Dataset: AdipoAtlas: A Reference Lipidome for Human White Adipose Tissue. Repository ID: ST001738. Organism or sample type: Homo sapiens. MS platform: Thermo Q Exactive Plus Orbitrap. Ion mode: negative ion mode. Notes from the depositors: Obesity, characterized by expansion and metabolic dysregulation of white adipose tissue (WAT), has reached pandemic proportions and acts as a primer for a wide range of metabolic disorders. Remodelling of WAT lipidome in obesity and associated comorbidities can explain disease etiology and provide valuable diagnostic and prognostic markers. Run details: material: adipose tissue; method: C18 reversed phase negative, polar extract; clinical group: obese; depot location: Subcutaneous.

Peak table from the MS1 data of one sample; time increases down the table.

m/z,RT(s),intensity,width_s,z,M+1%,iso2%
497.142,276,4.4e4,8,-,-,-
351.138,277,3.7e4,11,-,-,-
538.315,277,7.4e4,15,-,-,-
529.305,277,4.3e4,11,-,-,-
178.978,281,1.2e6,4,-,-,-
310.931,283,4.8e5,103,-,-,-
178.978,284,1.2e6,4,-,-,-
206.973,289,7.6e5,33,-,-,-
357.207,290,2.4e5,10,1,24,-
371.223,290,8.8e4,10,-,-,-
666.060,292,1.2e5,11,-,-,-
356.924,293,4.4e4,122,-,-,-
667.063,294,4.6e4,17,-,-,-
289.181,294,4.1e4,9,-,-,-
158.975,297,8.0e5,28,-,-,-
433.169,297,5.3e4,10,-,-,-
414.244,298,5.9e4,11,1,29,-
443.198,298,4.3e4,13,1,25,-
249.150,298,1.3e5,10,1,19,-
422.328,302,4.9e4,10,1,25,-
206.973,303,7.6e5,23,-,-,-
288.937,303,9.8e4,48,1,14,-
589.334,304,8.2e4,14,1,22,-
588.331,305,2.7e5,13,-,-,-
257.176,305,6.9e4,9,1,19,-
345.228,305,4.4e4,10,-,-,-
389.255,305,3.8e4,11,-,-,-
656.318,305,3.6e4,12,1,26,-
500.278,307,1.8e5,12,1,26,-
385.141,307,8.3e4,8,1,23,-
319.228,309,3.6e4,10,-,-,-
564.331,312,4.1e5,14,1,31,-
632.318,312,5.1e4,12,1,40,-
396.891,315,6.4e4,334,-,-,-
178.978,315,1.1e6,3,-,-,-
347.172,315,5.7e4,10,-,-,-
295.228,316,8.6e4,16,1,25,-
264.160,317,3.9e5,29,1,16,-
476.278,317,6.1e4,12,-,-,-
526.315,317,5.0e4,12,1,36,-
207.837,318,6.0e4,75,-,-,-
294.953,318,1.5e5,62,-,-,-
339.200,319,1.1e6,16,1,20,4
407.187,319,1.3e5,16,-,-,-
169.833,319,5.1e4,85,-,-,-
309.186,319,3.6e4,11,-,-,-
475.175,319,5.2e4,13,1,25,-
288.937,323,8.6e4,6,-,-,-
178.978,326,1.0e6,4,-,-,-
206.973,326,6.1e5,3,-,-,-
288.937,327,9.3e4,2,-,-,-
178.978,328,1.0e6,6,-,-,-
243.953,328,4.9e4,141,-,-,-
271.228,329,1.0e5,11,1,22,-
405.193,331,7.6e4,10,1,19,-
337.206,331,6.3e5,10,1,16,-
358.260,331,4.3e4,10,1,29,-
328.098,332,9.3e4,10,-,-,-
288.936,332,7.7e4,2,-,-,-
178.978,335,1.0e6,5,-,-,-
333.150,335,3.7e4,10,-,-,-
372.276,337,6.3e5,10,1,22,-
362.247,337,1.1e5,9,1,21,32
483.273,337,3.5e4,11,-,-,-
226.918,338,3.9e4,424,-,-,-
421.281,339,3.9e4,10,-,-,-
356.924,340,4.4e4,26,-,-,-
178.978,341,1.0e6,8,-,-,-
288.937,341,9.3e4,36,-,-,-
242.943,342,1.0e6,176,-,-,-
294.953,342,1.5e5,22,-,-,-
387.156,342,1.1e5,8,1,20,-
650.868,342,5.5e4,106,-,-,-
165.979,346,4.5e4,14,-,-,-
178.978,349,1.0e6,5,-,-,-
435.176,349,5.9e4,9,1,29,-
497.147,349,5.3e4,9,1,27,-
429.159,349,4.6e4,10,-,-,-
299.202,350,1.3e5,9,1,23,-
367.189,350,8.8e4,9,-,-,-
389.347,351,7.4e4,12,-,-,-
206.973,351,6.4e5,30,-,-,-
388.343,353,3.0e5,12,-,-,-
590.347,353,3.8e4,15,-,-,-
540.331,355,2.7e5,14,1,26,-
381.232,357,3.1e5,9,1,18,5
509.288,357,3.0e5,10,1,26,-
449.219,357,4.0e4,9,-,-,-
354.114,360,5.2e4,10,-,-,-
178.978,363,9.7e5,8,-,-,-
271.228,363,1.1e5,10,-,-,-
299.259,364,1.2e5,10,1,24,-
255.233,364,5.5e4,14,-,-,-
134.865,365,7.0e5,24,-,-,-
242.943,365,9.9e5,16,-,-,-
386.197,366,5.1e4,9,-,-,-
178.978,368,9.5e5,9,-,-,-
573.390,369,7.2e5,13,-,-,-
641.378,369,1.1e5,13,-,-,-
709.365,369,3.9e4,12,-,-,-
425.258,371,1.5e5,9,1,19,-
575.396,372,3.6e4,11,-,-,-
360.276,372,6.4e4,10,1,18,-
356.924,373,4.4e4,13,-,-,-
574.394,373,2.0e5,13,-,-,-
572.384,373,4.9e4,11,-,-,-
473.282,374,1.7e5,8,1,29,-
566.346,374,1.2e5,13,-,-,-
485.338,374,4.5e4,11,-,-,-
172.958,379,4.5e4,8,-,-,-
178.978,379,9.0e5,5,-,-,-
469.284,379,7.2e4,10,1,27,-
608.318,380,1.9e5,15,1,27,-
269.212,380,5.3e4,12,1,19,-
530.302,380,3.5e4,14,-,-,-
364.262,380,1.5e5,10,1,20,-
374.291,382,8.1e5,9,1,20,2
366.259,382,4.2e4,9,-,-,-
676.306,382,9.3e4,15,-,-,-
288.937,382,9.3e4,23,-,-,-
687.411,382,8.5e4,9,-,-,-
391.226,382,5.0e4,11,-,-,-
281.248,382,3.7e4,14,-,-,-
513.310,382,3.7e4,9,1,35,-
178.978,384,9.2e5,3,-,-,-
744.293,384,3.7e4,13,-,-,-
452.278,384,3.7e4,11,-,-,-
206.973,394,6.9e5,104,-,-,-
178.978,395,1.0e6,30,-,-,-
641.378,395,4.7e5,12,1,31,6
321.210,395,2.6e5,9,1,19,-
572.384,395,2.5e5,13,-,-,-
709.365,395,2.1e5,13,1,32,7
563.361,395,7.6e4,14,1,32,36
703.348,395,5.9e4,12,1,31,-
631.349,395,5.9e4,11,1,32,-
771.335,395,4.9e4,12,1,32,-
513.368,395,4.5e4,6,-,-,-
699.336,395,4.1e4,13,-,-,-
134.866,396,3.7e5,66,-,-,-
777.352,396,9.6e4,13,1,42,-
372.275,396,6.9e4,9,-,-,-
845.340,396,4.4e4,14,-,-,-
839.323,396,3.6e4,14,1,39,-
389.198,396,3.8e4,9,-,-,-
566.346,398,5.5e5,12,1,28,-
513.368,398,4.2e4,7,-,-,-
634.334,399,6.8e4,13,1,37,-
485.338,400,2.7e5,11,1,25,-
553.325,400,3.7e4,10,-,-,-
386.291,402,3.7e5,10,-,-,-
478.294,402,1.3e5,13,1,26,-
376.262,405,8.1e4,9,1,25,38
387.294,406,8.1e4,10,-,-,-
167.837,406,7.0e4,38,-,-,-
288.936,407,8.5e4,16,1,16,-
148.950,411,5.6e4,259,-,-,-
370.887,415,5.2e4,82,-,-,-
529.289,415,4.4e4,7,-,-,-
242.943,415,1.0e6,47,-,-,-
288.937,418,9.3e4,11,-,-,-
271.228,418,9.1e4,9,1,20,-
301.217,420,9.3e5,9,1,21,-
437.192,421,4.6e4,12,-,-,-
499.163,421,4.2e4,9,-,-,-
369.205,421,7.6e4,12,-,-,-
397.275,421,6.7e4,7,1,23,-
431.175,421,4.5e4,10,1,32,-
525.339,422,1.0e5,18,-,-,-
370.130,422,7.2e4,8,-,-,-
430.145,422,3.6e4,10,-,-,-
387.156,425,4.5e4,7,-,-,-
178.978,425,8.3e5,7,-,-,-
288.937,426,1.0e5,39,-,-,-
530.867,426,5.6e4,63,-,-,-
524.336,426,4.0e5,17,-,-,-
592.323,426,6.6e4,15,1,25,-
436.283,432,2.2e5,10,1,25,-
406.145,435,7.5e4,10,1,21,-
411.197,435,4.8e4,10,-,-,-
277.217,436,1.8e5,10,1,20,-
407.175,436,3.7e4,7,-,-,-
611.137,436,4.6e4,10,-,-,-
475.163,437,4.0e4,10,-,-,-
653.406,438,2.4e5,9,1,43,-
543.150,438,3.8e4,11,1,27,-
526.351,439,1.1e5,18,1,24,-
550.352,439,5.7e4,18,1,28,-
375.231,441,9.8e4,12,1,24,-
134.865,441,7.9e5,88,-,-,-
297.243,443,6.1e4,12,1,20,-
702.431,443,6.8e4,8,1,37,-
489.277,443,3.5e4,9,1,36,-
691.398,446,1.7e5,8,1,44,28
655.422,447,7.6e5,9,1,42,-
701.427,447,1.7e5,8,-,-,-
572.852,447,4.8e4,25,-,-,-
462.299,447,4.8e4,12,-,-,-
718.417,447,4.1e4,9,1,43,-
388.307,450,3.9e4,10,-,-,-
339.233,450,4.4e4,9,-,-,-
365.237,451,3.8e4,9,-,-,-
178.978,452,7.4e5,14,-,-,-
310.931,452,6.4e5,169,-,-,-
362.941,452,2.1e5,200,-,-,-
582.881,452,1.4e5,27,-,-,-
232.915,452,1.3e5,290,-,-,-
583.256,452,6.9e4,8,1,31,-
401.246,452,6.3e4,12,1,27,-
333.938,452,5.6e4,108,-,-,-
644.851,452,5.4e4,22,-,-,-
352.912,452,4.6e4,27,-,-,-
598.855,452,3.9e4,27,-,-,-
395.908,452,3.9e4,73,-,-,-
356.925,452,5.0e4,28,-,-,-
302.899,452,4.1e4,227,-,-,-
430.928,453,5.6e4,68,-,-,-
304.914,453,2.3e5,309,-,-,-
442.894,453,8.7e4,76,-,-,-
588.898,453,7.7e4,43,-,-,-
504.864,453,7.1e4,27,-,-,-
492.899,453,5.0e4,27,-,-,-
402.885,453,4.7e4,21,-,-,-
498.916,453,3.8e4,61,-,-,-
327.921,453,3.7e4,60,-,-,-
578.869,453,3.7e4,60,-,-,-
560.886,453,3.6e4,23,-,-,-
242.943,454,1.1e6,37,-,-,-
378.918,454,6.5e5,223,-,-,-
440.889,454,1.7e5,234,-,-,-
508.876,454,1.3e5,27,-,-,-
372.901,454,1.3e5,283,-,-,-
552.367,454,5.6e4,16,-,-,-
259.934,454,5.3e4,258,-,-,-
344.281,454,4.6e4,10,-,-,-
368.889,455,1.5e5,86,-,-,-
178.978,455,7.6e5,9,-,-,-
294.953,455,1.9e5,137,-,-,-
510.881,455,5.9e4,75,-,-,-
234.912,455,4.4e4,114,-,-,-
446.906,456,3.4e5,82,1,10,-
514.893,456,2.6e5,30,-,-,-
436.877,456,9.5e4,66,-,-,-
226.963,456,7.9e4,364,-,-,-
227.967,456,4.9e4,209,-,-,-
536.884,456,4.0e4,60,-,-,-
576.864,457,1.0e5,23,-,-,-
424.912,457,6.3e4,195,-,-,-
520.849,457,4.7e4,45,-,-,-
299.259,457,4.2e4,9,-,-,-
650.868,457,7.1e4,22,-,-,-
468.897,459,5.4e4,76,-,-,-
311.934,459,4.8e4,81,-,-,-
361.181,463,6.8e4,11,-,-,-
297.243,464,4.3e4,10,-,-,-
561.122,464,5.4e4,11,-,-,-
346.101,465,3.8e4,11,-,-,-
389.176,466,4.1e4,12,-,-,-
134.865,466,7.9e5,6,-,-,-
356.130,466,1.5e5,12,-,-,-
227.202,466,1.2e5,12,1,17,-
493.134,466,3.9e4,10,-,-,-
623.092,468,4.1e4,10,-,-,-
134.865,470,7.7e5,5,-,-,-
395.220,471,1.7e5,10,-,-,-
457.191,471,5.6e4,9,-,-,-
525.178,471,5.2e4,9,1,32,-
463.208,472,8.9e4,10,1,35,-
531.195,473,4.0e4,8,-,-,-
661.153,473,3.8e4,8,-,-,-
215.868,474,5.7e4,8,-,-,-
396.224,474,4.5e4,10,-,-,-
283.243,474,5.1e4,10,-,-,-
593.166,474,4.2e4,8,-,-,-
288.937,475,7.6e4,9,-,-,-
370.296,475,5.0e4,10,1,24,-
404.302,477,5.3e4,11,-,-,-
393.214,478,6.0e4,9,1,24,-
695.416,479,7.6e4,9,1,53,-
383.259,479,3.7e4,7,-,-,-
158.975,481,1.1e6,7,-,-,-
271.228,481,9.0e4,24,-,-,-
372.116,481,5.0e4,13,-,-,-
387.197,481,9.0e4,14,-,-,-
655.125,482,4.9e4,16,1,28,-
587.137,482,9.3e4,16,-,-,-
519.150,482,8.5e4,12,1,24,-
415.192,482,6.1e4,16,-,-,-
353.142,482,5.4e4,12,-,-,-
590.364,482,5.0e4,8,-,-,-
367.197,482,4.0e4,9,-,-,-
435.185,483,5.7e4,13,1,27,-
451.163,483,8.6e4,16,-,-,-
321.205,483,4.7e4,14,-,-,-
383.175,484,7.4e4,13,1,22,-
158.976,484,1.1e6,6,-,-,-
697.432,484,3.1e5,8,1,45,11
382.145,484,1.6e5,15,-,-,-
733.409,484,7.0e4,7,1,46,36
743.438,484,6.5e4,8,1,44,-
253.217,485,4.3e5,15,1,17,-
723.112,485,3.7e4,16,-,-,-
294.953,487,1.1e5,7,-,-,-
568.362,487,1.3e5,15,1,28,-
294.953,489,1.3e5,9,-,-,-
502.427,492,5.8e4,11,-,-,-
416.302,492,7.1e4,9,1,33,-
406.273,494,3.7e4,9,-,-,-
437.212,494,8.3e4,11,-,-,-
299.259,494,6.9e4,10,1,26,-
575.183,494,5.8e4,10,-,-,-
643.170,494,4.1e4,10,-,-,-
433.191,495,2.4e5,9,-,-,-
371.220,496,5.0e5,9,1,20,-
439.208,496,2.3e5,10,1,23,-
401.131,496,3.5e4,9,-,-,-
134.866,497,3.6e5,17,-,-,-
507.195,497,8.1e4,10,1,28,-
434.194,497,5.9e4,10,-,-,-
501.178,497,1.8e5,10,1,29,-
432.161,497,1.1e5,9,1,21,-
705.141,497,5.6e4,10,1,28,-
303.242,497,4.6e4,6,-,-,-
303.224,497,4.5e4,9,-,-,-
569.166,498,1.3e5,10,1,31,-
637.153,498,1.0e5,10,1,28,-
485.201,498,7.8e4,10,1,40,-
417.213,498,7.4e4,9,1,29,-
403.158,498,3.8e4,8,-,-,-
465.207,498,5.4e4,12,1,35,-
411.160,498,5.3e4,8,-,-,-
553.188,498,4.2e4,9,-,-,-
621.176,498,3.7e4,10,-,-,-
773.128,499,3.6e4,11,-,-,-
288.936,501,6.7e4,3,1,21,-
356.924,501,3.5e4,7,-,-,-
424.912,503,5.1e4,12,-,-,-
536.884,503,3.8e4,13,-,-,-
452.923,504,2.3e5,26,1,11,-
374.906,504,1.1e5,27,-,-,-
576.864,504,9.4e4,9,-,-,-
510.881,504,5.9e4,13,-,-,-
452.862,504,4.7e4,13,-,-,-
356.925,504,4.4e4,8,-,-,-
178.978,504,5.9e5,31,-,-,-
514.893,504,2.5e5,12,-,-,-
294.953,504,1.8e5,13,-,-,-
440.889,504,1.6e5,12,-,-,-
582.881,504,1.4e5,10,1,10,-
288.937,504,9.0e4,8,-,-,-
588.898,504,7.3e4,13,-,-,-
504.864,504,7.1e4,11,-,-,-
650.868,504,6.5e4,9,-,-,-
430.928,504,5.5e4,13,-,-,-
644.851,504,5.5e4,9,-,-,-
530.867,504,5.4e4,12,-,-,-
370.887,504,4.6e4,13,-,-,-
572.851,504,4.6e4,10,-,-,-
225.897,504,4.2e4,11,-,-,-
352.912,504,3.9e4,12,-,-,-
598.855,504,3.9e4,10,-,-,-
395.908,504,3.6e4,10,-,-,-
284.925,504,3.6e4,12,-,-,-
508.876,505,1.2e5,12,-,-,-
492.899,505,4.0e4,11,-,-,-
217.865,505,4.0e4,9,-,-,-
215.868,506,5.5e4,9,-,-,-
256.955,506,4.7e4,9,-,-,-
379.922,506,4.7e4,13,1,40,-
178.978,507,6.1e5,10,-,-,-
166.924,507,9.3e4,335,-,-,-
216.937,507,4.8e4,13,-,-,-
520.910,507,1.3e5,13,-,-,-
300.902,507,1.2e5,278,-,-,-
436.877,507,9.4e4,12,-,-,-
297.243,507,7.4e4,12,1,22,-
296.890,507,4.6e4,14,-,-,-
376.903,507,4.2e4,15,-,-,-
239.949,507,3.8e4,13,-,-,-
419.257,509,7.8e4,12,1,27,-
408.161,511,1.0e5,19,-,-,-
115.921,512,1.1e6,117,-,-,-
117.919,513,4.3e4,26,-,-,-
113.926,513,4.0e4,15,-,-,-
711.413,513,3.7e4,9,-,-,-
675.442,513,3.5e4,10,1,44,-
115.921,513,1.2e6,25,-,-,-
568.362,513,7.7e5,12,1,28,-
477.178,513,2.0e5,12,-,-,-
116.921,513,1.6e5,23,1,9,-
545.166,513,1.4e5,13,1,26,-
413.212,513,1.4e5,11,1,21,-
642.396,513,1.3e5,8,1,52,12
461.201,513,1.3e5,10,-,-,-
613.153,513,1.1e5,17,1,29,-
379.158,513,1.1e5,10,-,-,-
636.349,513,1.0e5,13,1,34,-
294.953,513,9.3e4,7,-,-,-
398.132,513,8.2e4,10,1,16,37
681.140,513,5.4e4,19,1,23,-
